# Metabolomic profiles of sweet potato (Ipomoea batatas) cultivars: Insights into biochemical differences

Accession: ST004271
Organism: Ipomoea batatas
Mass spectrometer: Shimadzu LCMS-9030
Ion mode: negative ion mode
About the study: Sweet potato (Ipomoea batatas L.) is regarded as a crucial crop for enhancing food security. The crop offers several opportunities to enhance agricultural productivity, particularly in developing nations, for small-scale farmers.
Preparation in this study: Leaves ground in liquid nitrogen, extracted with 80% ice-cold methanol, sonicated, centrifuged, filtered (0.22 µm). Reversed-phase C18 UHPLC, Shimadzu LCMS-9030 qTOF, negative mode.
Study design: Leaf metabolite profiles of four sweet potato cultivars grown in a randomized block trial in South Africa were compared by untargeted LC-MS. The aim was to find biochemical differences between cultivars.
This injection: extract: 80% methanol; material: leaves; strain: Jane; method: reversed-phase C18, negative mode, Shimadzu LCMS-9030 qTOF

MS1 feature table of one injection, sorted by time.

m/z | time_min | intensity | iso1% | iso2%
160.8418 | 0.49 | 2.1e3 | - | -
162.8387 | 0.49 | 1.6e3 | - | -
219.8459 | 0.49 | 1.4e3 | - | -
226.9657 | 0.50 | 2.1e3 | - | -
275.9067 | 0.50 | 1.5e3 | - | -
408.9344 | 0.50 | 1.3e3 | - | -
276.9114 | 0.50 | 9.7e2 | - | -
322.9419 | 0.50 | 1.9e3 | - | -
392.9158 | 0.50 | 1.4e3 | - | -
264.9277 | 0.51 | 3.1e3 | 26 | 31
494.9088 | 0.51 | 2.2e3 | - | -
418.8903 | 0.51 | 2.0e3 | 40 | 36
380.9268 | 0.51 | 1.9e3 | 39 | 50
340.9469 | 0.51 | 1.7e3 | - | -
454.9277 | 0.51 | 1.7e3 | 41 | 38
496.9066 | 0.51 | 1.3e3 | - | -
389.8877 | 0.51 | 1.2e3 | - | -
289.9467 | 0.51 | 1.1e3 | - | -
391.9178 | 0.51 | 1.1e3 | - | -
376.9112 | 0.51 | 2.2e3 | - | -
378.9085 | 0.51 | 1.7e3 | 37 | -
263.9309 | 0.51 | 1.6e3 | - | -
458.8712 | 0.51 | 1.3e3 | 49 | -
495.9090 | 0.51 | 1.3e3 | - | -
377.9116 | 0.51 | 1.2e3 | - | -
574.8667 | 0.51 | 1.0e3 | - | -
541.9045 | 0.51 | 3.1e3 | - | -
288.9366 | 0.51 | 1.9e3 | - | -
654.8847 | 0.51 | 1.9e3 | 63 | 72
490.8966 | 0.51 | 1.1e3 | - | -
586.9060 | 0.52 | 3.0e3 | - | -
588.9047 | 0.52 | 2.4e3 | 62 | 45
626.8875 | 0.52 | 1.9e3 | - | -
560.9098 | 0.52 | 1.7e3 | 55 | -
558.9104 | 0.52 | 1.5e3 | - | -
788.8689 | 0.52 | 1.4e3 | 76 | -
559.9120 | 0.52 | 1.3e3 | - | -
234.9352 | 0.52 | 1.1e3 | - | -
657.8850 | 0.52 | 1.1e3 | - | -
732.8781 | 0.52 | 1.0e3 | - | -
761.8754 | 0.52 | 1.0e3 | - | -
514.9045 | 0.52 | 3.8e3 | 46 | 68
359.9458 | 0.52 | 3.8e3 | - | -
402.9172 | 0.52 | 3.4e3 | 39 | 38
513.9065 | 0.52 | 3.1e3 | - | -
587.9071 | 0.52 | 2.5e3 | - | -
628.8877 | 0.52 | 1.9e3 | 59 | 73
730.8775 | 0.52 | 1.8e3 | - | -
702.8855 | 0.52 | 1.4e3 | 65 | -
902.8471 | 0.52 | 1.4e3 | 66 | 66
731.8812 | 0.52 | 1.4e3 | - | -
787.8716 | 0.52 | 1.3e3 | - | -
518.8976 | 0.52 | 1.3e3 | - | -
488.9026 | 0.52 | 1.3e3 | - | -
616.9003 | 0.52 | 9.5e2 | - | -
627.8881 | 0.53 | 1.7e3 | - | -
673.8696 | 0.53 | 1.6e3 | - | -
444.9044 | 0.53 | 3.8e3 | 41 | 26
470.9015 | 0.53 | 3.0e3 | 50 | -
396.9000 | 0.53 | 3.0e3 | 43 | 64
510.8808 | 0.53 | 2.7e3 | - | -
728.8306 | 0.53 | 2.0e3 | - | -
511.8825 | 0.53 | 1.7e3 | - | -
844.8213 | 0.53 | 1.1e3 | - | -
755.8307 | 0.53 | 9.6e2 | - | -
443.9069 | 0.54 | 3.5e3 | - | -
641.8452 | 0.54 | 2.6e3 | - | -
668.8425 | 0.54 | 1.8e3 | - | -
669.8456 | 0.54 | 1.3e3 | - | -
594.8441 | 0.54 | 1.3e3 | - | -
216.9690 | 0.54 | 9.5e2 | - | -
356.9204 | 0.54 | 3.5e3 | - | -
526.8678 | 0.54 | 2.7e3 | 43 | 71
424.9080 | 0.54 | 1.7e3 | - | -
676.7969 | 0.54 | 1.2e3 | - | -
130.9833 | 0.54 | 1.1e3 | - | -
638.8249 | 0.54 | 3.8e3 | 47 | -
722.7854 | 0.54 | 2.8e3 | 44 | -
444.8789 | 0.54 | 2.5e3 | - | -
560.8200 | 0.54 | 2.2e3 | 36 | 70
358.9189 | 0.54 | 2.0e3 | - | -
646.7799 | 0.54 | 1.9e3 | - | -
476.8583 | 0.54 | 1.8e3 | 40 | 76
278.9161 | 0.54 | 1.8e3 | - | -
644.7817 | 0.54 | 1.7e3 | 66 | -
357.9218 | 0.54 | 1.5e3 | - | -
592.8331 | 0.54 | 1.4e3 | - | -
508.8711 | 0.54 | 1.3e3 | - | -
692.7667 | 0.55 | 2.7e3 | 37 | 73
446.8397 | 0.55 | 2.7e3 | 29 | 53
226.9656 | 0.55 | 2.2e3 | - | -
362.8782 | 0.55 | 2.1e3 | - | -
728.7431 | 0.55 | 1.4e3 | - | -
806.7479 | 0.55 | 1.4e3 | - | -
336.1303 | 0.55 | 1.4e3 | - | -
730.7403 | 0.55 | 1.3e3 | - | -
532.7992 | 0.55 | 1.3e3 | - | -
898.6650 | 0.55 | 9.8e2 | - | -
598.7854 | 0.55 | 9.5e2 | - | -
382.1360 | 0.55 | 3.3e3 | 18 | -
